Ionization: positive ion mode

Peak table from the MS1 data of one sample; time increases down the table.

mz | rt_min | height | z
130.066 | 3.07 | 4.7e1 | -
738.008 | 3.07 | 4.7e1 | -
780.159 | 3.07 | 4.7e1 | -
147.031 | 3.07 | 4.5e1 | -
1075.071 | 3.07 | 3.7e1 | -
509.938 | 3.07 | 3.4e1 | -
654.021 | 3.08 | 1.0e2 | -
507.950 | 3.08 | 9.7e1 | -
867.068 | 3.08 | 7.6e1 | -
196.046 | 3.08 | 7.4e1 | -
817.075 | 3.08 | 6.6e1 | 1
1458.174 | 3.08 | 4.6e1 | -
656.017 | 3.08 | 4.0e1 | -
364.082 | 3.08 | 3.7e1 | -
412.005 | 3.08 | 3.7e1 | -
474.969 | 3.09 | 1.4e2 | -
669.996 | 3.09 | 4.1e1 | -
346.918 | 3.09 | 3.7e1 | -
460.005 | 3.09 | 4.9e1 | -
448.014 | 3.09 | 4.0e1 | -
477.973 | 3.10 | 1.1e2 | -
346.913 | 3.10 | 4.5e1 | -
392.141 | 3.13 | 1.3e2 | -
186.953 | 3.15 | 5.4e1 | -
413.134 | 3.21 | 4.2e1 | -
128.950 | 3.27 | 6.7e1 | -
186.956 | 3.28 | 5.7e1 | -
102.012 | 3.28 | 4.4e1 | -
158.001 | 3.30 | 1.0e2 | -
141.958 | 3.31 | 8.4e1 | -
111.980 | 3.31 | 3.4e1 | -
113.963 | 3.32 | 1.4e2 | -
467.068 | 3.35 | 1.1e2 | -
907.264 | 3.35 | 9.6e1 | -
550.030 | 3.35 | 4.9e1 | -
494.114 | 3.36 | 1.3e2 | 1
950.028 | 3.36 | 6.9e1 | -
908.281 | 3.36 | 3.7e1 | -
438.117 | 3.36 | 3.5e1 | -
209.058 | 3.37 | 1.0e2 | -
871.088 | 3.37 | 7.7e1 | 1
449.056 | 3.37 | 7.5e1 | -
368.095 | 3.37 | 5.7e1 | -
367.093 | 3.37 | 4.7e1 | -
189.048 | 3.37 | 4.5e1 | -
506.974 | 3.37 | 4.4e1 | -
351.095 | 3.37 | 4.1e1 | -
738.200 | 3.37 | 3.6e1 | -
393.067 | 3.37 | 7.9e1 | -
737.211 | 3.37 | 7.3e1 | -
259.121 | 3.37 | 4.9e1 | -
401.088 | 3.37 | 4.8e1 | -
391.087 | 3.37 | 3.7e1 | -
225.074 | 3.43 | 1.3e2 | -
440.036 | 3.43 | 1.1e2 | -
411.085 | 3.43 | 6.7e1 | -
139.037 | 3.43 | 4.8e1 | -
186.958 | 3.45 | 5.3e1 | -
102.011 | 3.49 | 3.9e1 | -
141.958 | 3.54 | 8.4e1 | -
111.978 | 3.54 | 3.3e1 | -
186.954 | 3.56 | 5.9e1 | -
327.199 | 3.59 | 3.7e1 | -
186.956 | 3.62 | 6.5e1 | -
369.112 | 3.69 | 1.3e2 | -
154.989 | 3.70 | 3.4e1 | -
102.012 | 3.71 | 4.8e1 | -
489.988 | 3.75 | 1.2e2 | -
380.071 | 3.75 | 9.4e1 | -
176.054 | 3.75 | 8.5e1 | -
440.137 | 3.75 | 8.5e1 | -
422.130 | 3.75 | 7.6e1 | -
491.989 | 3.75 | 5.8e1 | -
210.060 | 3.75 | 5.0e1 | -
196.060 | 3.75 | 3.7e1 | -
160.081 | 3.75 | 3.5e1 | -
385.050 | 3.75 | 3.5e1 | -
836.086 | 3.75 | 3.4e1 | -
372.112 | 3.76 | 4.1e1 | -
111.977 | 3.80 | 3.5e1 | -
182.976 | 3.81 | 3.4e1 | -
409.103 | 3.83 | 1.3e2 | -
673.118 | 3.83 | 1.3e2 | -
425.080 | 3.83 | 1.3e2 | -
487.045 | 3.83 | 1.2e2 | -
800.201 | 3.83 | 9.0e1 | -
233.083 | 3.83 | 7.9e1 | -
369.112 | 3.83 | 7.7e1 | 1
667.113 | 3.83 | 6.8e1 | -
418.169 | 3.83 | 6.5e1 | -
602.088 | 3.83 | 5.9e1 | -
1060.254 | 3.83 | 4.9e1 | -
599.154 | 3.83 | 4.9e1 | -
448.045 | 3.83 | 4.4e1 | -
669.112 | 3.83 | 3.5e1 | -
328.026 | 3.83 | 3.5e1 | -
573.129 | 3.83 | 3.2e1 | -
175.037 | 3.84 | 1.1e2 | -
773.237 | 3.84 | 7.0e1 | -
325.107 | 3.84 | 5.9e1 | -
